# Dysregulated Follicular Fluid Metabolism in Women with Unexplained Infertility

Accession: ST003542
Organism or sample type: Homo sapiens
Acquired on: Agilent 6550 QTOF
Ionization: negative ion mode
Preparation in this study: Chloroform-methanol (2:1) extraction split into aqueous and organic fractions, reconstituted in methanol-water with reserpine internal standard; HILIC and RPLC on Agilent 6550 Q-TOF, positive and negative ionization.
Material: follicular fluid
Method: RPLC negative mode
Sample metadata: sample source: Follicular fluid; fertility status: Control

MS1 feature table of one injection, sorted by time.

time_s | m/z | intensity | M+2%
1227 | 168.8289 | 8.3e2 | -
1227 | 268.7931 | 8.3e2 | -
1227 | 230.9812 | 6.5e2 | -
1227 | 266.7906 | 5.7e2 | -
1227 | 278.9354 | 3.5e2 | -
1227 | 210.8365 | 3.1e2 | -
1228 | 242.9806 | 6.0e2 | -
1228 | 180.8539 | 4.9e2 | -
1228 | 204.8204 | 4.9e2 | -
1228 | 253.8203 | 4.8e2 | -
1228 | 229.8677 | 3.7e2 | -
1229 | 159.8542 | 6.3e2 | -
1229 | 128.9917 | 3.8e2 | -
1229 | 318.9776 | 2.9e2 | -
1231 | 208.9285 | 8.6e2 | -
1231 | 162.9959 | 5.4e2 | -
1231 | 187.8682 | 5.0e2 | -
1231 | 212.8885 | 4.9e2 | -
1231 | 236.8906 | 4.8e2 | -
1232 | 168.9445 | 8.7e2 | -
1232 | 177.8404 | 5.7e2 | -
1233 | 272.8998 | 7.6e2 | -
1233 | 232.9202 | 7.6e2 | -
1233 | 154.9873 | 6.1e2 | -
1233 | 280.9782 | 5.8e2 | -
1233 | 204.9527 | 4.6e2 | -
1234 | 172.9522 | 1.1e3 | -
1234 | 260.7791 | 7.8e2 | -
1234 | 178.9880 | 4.6e2 | -
1234 | 182.9840 | 3.9e2 | -
1234 | 356.9092 | 3.6e2 | -
1234 | 261.8081 | 3.1e2 | -
1234 | 144.9871 | 3.1e2 | -
1236 | 170.9824 | 5.1e2 | -
1236 | 143.8624 | 5.0e2 | -
1236 | 226.9874 | 3.2e2 | -
1237 | 159.8408 | 8.4e2 | -
1237 | 222.8363 | 7.0e2 | -
1237 | 332.9113 | 5.6e2 | -
1237 | 296.8971 | 4.7e2 | -
1239 | 110.9042 | 8.4e2 | -
1239 | 224.9897 | 4.2e2 | -
1239 | 170.8727 | 3.9e2 | -
1240 | 154.9226 | 8.6e2 | -
1240 | 258.9137 | 8.5e2 | -
1240 | 262.7747 | 7.4e2 | -
1240 | 228.9558 | 5.5e2 | -
1240 | 158.9145 | 4.6e2 | -
1240 | 220.9786 | 3.4e2 | -
1241 | 168.8299 | 7.1e2 | -
1241 | 178.9755 | 6.9e2 | -
1241 | 192.8803 | 6.7e2 | -
1241 | 210.9429 | 4.1e2 | -
1241 | 300.9874 | 3.2e2 | -
1241 | 228.8456 | 2.9e2 | -
1241 | 413.6412 | 2.8e2 | -
1242 | 162.9904 | 4.6e2 | -
1242 | 140.9522 | 3.9e2 | -
1242 | 137.0196 | 3.8e2 | -
1242 | 356.9116 | 3.7e2 | -
1243 | 134.8629 | 1.2e3 | -
1243 | 258.9108 | 7.6e2 | -
1243 | 254.7633 | 3.8e2 | -
1243 | 200.9509 | 3.4e2 | -
1244 | 184.8703 | 1.4e3 | -
1244 | 266.9833 | 3.7e2 | -
1244 | 236.9884 | 3.3e2 | -
1245 | 256.8157 | 7.6e2 | -
1245 | 217.8417 | 6.3e2 | -
1245 | 270.7919 | 5.9e2 | -
1245 | 348.8801 | 5.7e2 | -
1245 | 155.9065 | 5.6e2 | -
1245 | 124.8879 | 2.8e2 | -
1247 | 263.8437 | 5.3e2 | -
1247 | 208.9992 | 3.0e2 | -
1247 | 176.9934 | 2.8e2 | -
1248 | 168.9439 | 9.5e2 | -
1248 | 160.9113 | 7.6e2 | -
1248 | 170.8810 | 6.2e2 | -
1248 | 152.9920 | 3.9e2 | -
1248 | 264.9836 | 3.7e2 | -
1248 | 230.8452 | 3.6e2 | -
1249 | 132.8653 | 1.3e3 | -
1249 | 130.9839 | 4.8e2 | -
1249 | 186.9930 | 4.2e2 | -
1249 | 279.2267 | 4.1e2 | -
1249 | 232.9778 | 3.5e2 | -
1250 | 180.9774 | 7.6e2 | -
1250 | 281.2406 | 5.7e2 | -
1250 | 278.9342 | 4.3e2 | -
1250 | 252.9882 | 4.0e2 | -
1251 | 230.9498 | 1.1e3 | -
1251 | 185.8713 | 7.4e2 | -
1251 | 159.8541 | 6.2e2 | -
1251 | 168.9847 | 4.4e2 | -
1251 | 226.9883 | 3.3e2 | -
1252 | 176.8336 | 1.0e3 | -
1252 | 254.9300 | 6.0e2 | -
1252 | 135.8909 | 5.7e2 | -
1252 | 228.9837 | 5.5e2 | -
1252 | 209.8282 | 4.5e2 | -
1254 | 112.9020 | 5.3e2 | -
1254 | 411.6457 | 3.5e2 | -
1254 | 288.8685 | 3.5e2 | -
1255 | 194.9227 | 7.7e2 | -
1255 | 212.8884 | 4.9e2 | -
1255 | 253.8178 | 3.9e2 | -
1256 | 132.8812 | 2.3e3 | -
1256 | 262.7739 | 7.6e2 | -
1256 | 115.9161 | 6.7e2 | -
1256 | 246.9208 | 6.7e2 | -
1256 | 266.7912 | 6.3e2 | -
1256 | 148.9444 | 5.6e2 | -
1256 | 180.8337 | 4.8e2 | -
1256 | 157.9027 | 4.0e2 | -
1256 | 258.7587 | 3.4e2 | -
1256 | 308.9901 | 3.2e2 | -
1256 | 310.9077 | 3.1e2 | -
1257 | 283.2567 | 1.3e3 | -
1257 | 117.9242 | 1.1e3 | -
1257 | 178.8330 | 7.1e2 | -
1257 | 158.9162 | 7.0e2 | -
1257 | 246.9184 | 4.0e2 | -
1259 | 260.9237 | 5.9e2 | -
1259 | 121.0257 | 4.8e2 | -
1260 | 154.9434 | 1.1e3 | -
1260 | 253.8198 | 4.4e2 | -
1260 | 130.9636 | 2.8e2 | -
1260 | 190.9885 | 2.8e2 | -
1261 | 202.7963 | 6.5e2 | -
1261 | 265.8427 | 5.9e2 | -
1261 | 141.8656 | 5.4e2 | -
1261 | 191.8106 | 3.3e2 | -
1262 | 256.7604 | 5.2e2 | -
1262 | 171.0149 | 3.1e2 | -
1262 | 317.8216 | 2.7e2 | -
1263 | 134.8626 | 1.2e3 | -
1263 | 180.9845 | 9.7e2 | -
1263 | 315.8265 | 5.5e2 | -
1263 | 170.8784 | 4.0e2 | -
1263 | 212.8866 | 3.7e2 | -
1263 | 214.9206 | 3.3e2 | -
1264 | 208.9286 | 1.1e3 | -
1264 | 178.9689 | 6.2e2 | -
1267 | 204.8202 | 6.6e2 | -
1267 | 258.8135 | 5.7e2 | -
1268 | 264.7753 | 9.8e2 | -
1268 | 270.7917 | 6.8e2 | -
1268 | 146.9824 | 4.0e2 | -
1268 | 260.9261 | 3.7e2 | -
1268 | 133.8829 | 3.5e2 | -
1269 | 217.8414 | 6.4e2 | -
1269 | 202.7986 | 5.9e2 | -
1269 | 280.9785 | 4.5e2 | -
1271 | 210.8364 | 4.1e2 | -
1272 | 202.9132 | 3.8e2 | -
1273 | 254.9319 | 9.3e2 | -
1273 | 180.9687 | 7.2e2 | -
1273 | 210.9438 | 6.7e2 | -
1273 | 192.8785 | 4.9e2 | -
1274 | 114.9296 | 4.5e2 | -
1274 | 168.9845 | 3.8e2 | -
1274 | 186.9945 | 3.4e2 | -
1274 | 320.7340 | 3.3e2 | -
1275 | 132.8645 | 1.6e3 | -
1275 | 268.7930 | 8.8e2 | -
1275 | 228.9563 | 4.6e2 | -
1276 | 178.9731 | 7.6e2 | -
1276 | 179.8371 | 7.3e2 | -
1276 | 176.9926 | 4.5e2 | -
1276 | 162.9933 | 4.3e2 | -
1276 | 253.8170 | 3.5e2 | -
1277 | 256.8150 | 6.4e2 | -
1277 | 254.9796 | 6.0e2 | -
1277 | 229.8659 | 3.5e2 | -
1277 | 118.9229 | 3.3e2 | -
1278 | 279.8504 | 6.3e2 | -
1278 | 250.8967 | 4.5e2 | -
1279 | 168.8291 | 8.2e2 | -
1279 | 256.9485 | 4.6e2 | -
1279 | 198.9946 | 4.1e2 | -
1279 | 254.7644 | 4.0e2 | -
1279 | 208.9786 | 3.8e2 | -
1280 | 258.7560 | 3.4e2 | -
1282 | 202.9554 | 7.5e2 | -
1282 | 228.9542 | 5.1e2 | -
1282 | 236.9901 | 4.7e2 | -
1282 | 312.8762 | 3.8e2 | -
1283 | 122.8889 | 9.3e2 | -
1283 | 230.9816 | 6.6e2 | -
1283 | 312.8996 | 3.9e2 | -
1284 | 117.9212 | 4.2e2 | -
1284 | 320.7353 | 2.9e2 | -
1285 | 132.8773 | 2.0e3 | -
1285 | 154.9421 | 1.2e3 | -
1285 | 216.9843 | 5.2e2 | -
1285 | 256.7628 | 5.2e2 | -
1285 | 210.9252 | 5.1e2 | -
1285 | 187.8677 | 4.0e2 | -
1286 | 155.9056 | 6.4e2 | -
1286 | 216.9188 | 4.8e2 | -
1286 | 190.8866 | 4.7e2 | -
1286 | 170.9830 | 4.4e2 | -
1286 | 126.9989 | 4.2e2 | -
1286 | 114.9296 | 3.6e2 | -
1286 | 110.9198 | 3.1e2 | -
1286 | 215.8628 | 3.1e2 | -
1287 | 209.8280 | 5.2e2 | -
1287 | 264.9836 | 4.8e2 | -
1290 | 296.9013 | 7.2e2 | -
1290 | 176.9088 | 4.5e2 | -
1291 | 134.8630 | 1.4e3 | -
1291 | 158.9467 | 7.3e2 | -
1292 | 110.9034 | 8.0e2 | -
1292 | 135.8909 | 6.3e2 | -
1292 | 182.9829 | 5.3e2 | -
1292 | 258.7599 | 4.2e2 | -
1292 | 166.9886 | 2.8e2 | -
1294 | 180.9778 | 7.9e2 | -
1294 | 194.9011 | 6.5e2 | -
1294 | 331.9125 | 6.4e2 | -
1294 | 256.7610 | 4.9e2 | -
1294 | 214.9196 | 3.6e2 | -
1295 | 272.8993 | 6.9e2 | -
1295 | 165.8318 | 6.0e2 | -
1295 | 248.9194 | 5.2e2 | -
1296 | 143.8819 | 1.0e3 | -
1296 | 246.9182 | 6.5e2 | -
1296 | 135.8875 | 6.3e2 | -
1296 | 228.9838 | 5.6e2 | -
1296 | 140.9507 | 4.9e2 | -
1296 | 196.9351 | 4.6e2 | -
1296 | 126.8990 | 3.1e2 | -
1297 | 236.8918 | 4.9e2 | -
1297 | 162.9082 | 4.1e2 | -
1297 | 280.9768 | 3.9e2 | -
1297 | 244.9757 | 3.0e2 | -
1298 | 234.9223 | 1.2e3 | -
1298 | 118.9219 | 3.6e2 | -
1298 | 267.8430 | 3.5e2 | -
1299 | 265.8432 | 6.4e2 | -
1299 | 268.9812 | 4.9e2 | -
1299 | 202.8229 | 4.1e2 | -
1299 | 121.0250 | 3.9e2 | -
1299 | 270.9765 | 2.5e2 | -
1301 | 132.8632 | 1.2e3 | -
1301 | 140.9134 | 1.1e3 | -
1301 | 207.8288 | 8.2e2 | -
1301 | 268.9081 | 6.8e2 | -
1301 | 176.9129 | 5.9e2 | -
1301 | 310.9082 | 3.8e2 | -
1302 | 222.9184 | 3.8e2 | -
1303 | 180.9839 | 9.5e2 | -
1303 | 266.7943 | 5.4e2 | -
1304 | 120.9346 | 5.9e2 | -
1304 | 216.9845 | 4.8e2 | -
1304 | 194.9208 | 4.5e2 | -
1304 | 168.9860 | 4.4e2 | -
1304 | 226.9888 | 3.7e2 | -
1304 | 340.9955 | 3.2e2 | -
1306 | 134.8624 | 1.6e3 | -
1306 | 220.9748 | 5.1e2 | -
1307 | 132.8780 | 2.0e3 | -
1307 | 253.8196 | 5.7e2 | -
1307 | 112.9014 | 5.4e2 | -
1307 | 254.9793 | 4.4e2 | -
1307 | 286.8739 | 4.0e2 | -
1307 | 175.8355 | 3.5e2 | -
1307 | 130.9625 | 2.8e2 | -
1308 | 246.9198 | 7.8e2 | -
1308 | 288.8689 | 5.4e2 | -
1308 | 171.0131 | 4.6e2 | -
1309 | 208.9288 | 8.2e2 | -
1309 | 256.9474 | 5.9e2 | -
1309 | 162.9974 | 4.7e2 | -
1309 | 282.9728 | 2.9e2 | -
1309 | 196.9810 | 2.9e2 | -
1310 | 210.9444 | 7.4e2 | -
1310 | 186.8679 | 6.0e2 | -
1310 | 261.8067 | 4.5e2 | -
1310 | 263.8430 | 3.7e2 | -
1310 | 248.9176 | 3.1e2 | -
1311 | 141.8625 | 6.6e2 | -
1311 | 182.9826 | 3.9e2 | -
1313 | 143.8832 | 9.6e2 | -
1313 | 315.8260 | 4.8e2 | -
1313 | 236.8934 | 4.0e2 | -
1313 | 280.9803 | 3.8e2 | -
1313 | 203.7651 | 3.8e2 | -
1313 | 187.8682 | 3.6e2 | -
1314 | 162.0142 | 6.9e2 | -
1314 | 296.9437 | 3.9e2 | -
1314 | 165.8300 | 3.1e2 | -
1315 | 260.7799 | 7.3e2 | -
1315 | 238.8874 | 3.6e2 | -
1316 | 168.9402 | 7.7e2 | -
1316 | 180.8351 | 4.6e2 | -
1316 | 135.8901 | 4.5e2 | -
1319 | 200.9146 | 9.5e2 | -
1319 | 264.7760 | 7.5e2 | -
1319 | 306.9318 | 5.8e2 | -
1319 | 270.8559 | 4.8e2 | -
1319 | 190.8863 | 3.9e2 | -
1320 | 256.7597 | 4.5e2 | -
1320 | 274.9837 | 3.2e2 | -
1321 | 159.8409 | 8.2e2 | -
1321 | 170.9820 | 5.4e2 | -
1321 | 214.9211 | 5.4e2 | -
1321 | 114.9307 | 4.3e2 | -
1321 | 308.9932 | 3.7e2 | -
1321 | 152.9911 | 2.9e2 | -
1322 | 230.9803 | 5.8e2 | -
1323 | 220.8395 | 8.4e2 | -
1323 | 266.9821 | 4.9e2 | -
1323 | 266.7689 | 4.1e2 | -
1324 | 220.8425 | 9.3e2 | -
1324 | 158.9128 | 6.4e2 | -
1324 | 279.8500 | 4.5e2 | -
1324 | 166.9893 | 4.4e2 | -
1324 | 210.8368 | 4.0e2 | -
1325 | 129.8882 | 8.9e2 | -
1325 | 236.9876 | 4.1e2 | -
1326 | 252.8928 | 4.0e2 | -
1327 | 256.7624 | 6.8e2 | -
1327 | 224.9910 | 4.4e2 | -
1327 | 248.9152 | 2.7e2 | -
1329 | 200.9117 | 8.4e2 | -
1329 | 258.9147 | 8.2e2 | -
1329 | 218.9815 | 5.8e2 | -
1329 | 144.9428 | 4.7e2 | -
1329 | 196.9379 | 4.0e2 | -
1330 | 154.9536 | 1.0e3 | -
1330 | 228.9812 | 4.7e2 | -
1331 | 180.9833 | 9.3e2 | -
1331 | 218.9218 | 8.4e2 | -
1331 | 272.8973 | 5.9e2 | -
1331 | 157.9007 | 4.9e2 | -
1331 | 187.8650 | 4.2e2 | -
1332 | 242.9795 | 7.9e2 | -
1332 | 159.8541 | 7.8e2 | -
1332 | 142.9876 | 4.7e2 | -
1332 | 252.9837 | 3.1e2 | -
1333 | 180.9699 | 9.2e2 | -
1333 | 228.9544 | 6.2e2 | -
1333 | 226.9878 | 4.7e2 | -
1333 | 212.8900 | 4.5e2 | -
1333 | 256.7587 | 4.0e2 | -
1334 | 160.9119 | 6.8e2 | -
1334 | 186.9941 | 5.1e2 | -
1334 | 306.9307 | 4.7e2 | -
1334 | 202.9111 | 4.6e2 | -
1334 | 288.8705 | 4.4e2 | -
1334 | 256.9971 | 3.5e2 | -
1334 | 232.9775 | 3.5e2 | -
1334 | 158.9736 | 3.3e2 | -
1336 | 186.8680 | 6.7e2 | -
1336 | 266.7934 | 6.2e2 | -
1336 | 216.9860 | 5.3e2 | -
1336 | 140.9918 | 3.5e2 | -
1337 | 258.9115 | 6.3e2 | -
1338 | 158.9476 | 7.0e2 | -
1338 | 263.8455 | 5.9e2 | -
1338 | 254.7639 | 5.0e2 | -
1338 | 312.8993 | 4.1e2 | -
1338 | 180.8353 | 4.0e2 | -
1339 | 236.8910 | 4.6e2 | -
1341 | 148.9447 | 6.2e2 | -
1341 | 202.9545 | 5.2e2 | -
1341 | 222.9182 | 4.9e2 | -
1341 | 196.9394 | 4.8e2 | -
1341 | 284.9902 | 3.3e2 | -
1341 | 190.8505 | 2.7e2 | -
1342 | 132.8654 | 1.3e3 | -
1342 | 232.9231 | 9.6e2 | -
1342 | 141.8650 | 8.7e2 | -
1342 | 192.8854 | 6.3e2 | -
1342 | 182.9826 | 5.7e2 | -
1342 | 270.9763 | 5.2e2 | -
1342 | 264.9836 | 4.9e2 | -
1342 | 282.9967 | 3.4e2 | -
1343 | 208.9287 | 1.2e3 | -
1343 | 180.9669 | 7.2e2 | -
1343 | 179.8373 | 6.7e2 | -
1343 | 165.8326 | 6.6e2 | -
1343 | 136.8588 | 5.3e2 | -
1343 | 135.8902 | 5.2e2 | -
1343 | 296.8973 | 4.9e2 | -
1343 | 126.8992 | 4.3e2 | -
1343 | 216.9183 | 3.8e2 | -
1344 | 202.8221 | 5.9e2 | -
1344 | 194.9017 | 5.9e2 | -
1344 | 266.7938 | 5.1e2 | -
1344 | 278.9351 | 4.0e2 | -
1345 | 178.9748 | 8.0e2 | -
1345 | 346.8786 | 6.9e2 | -
1345 | 280.9760 | 5.0e2 | -
1345 | 294.9763 | 4.3e2 | -
1345 | 286.9058 | 2.9e2 | -
1346 | 190.8873 | 4.9e2 | -
1348 | 348.8806 | 6.6e2 | -
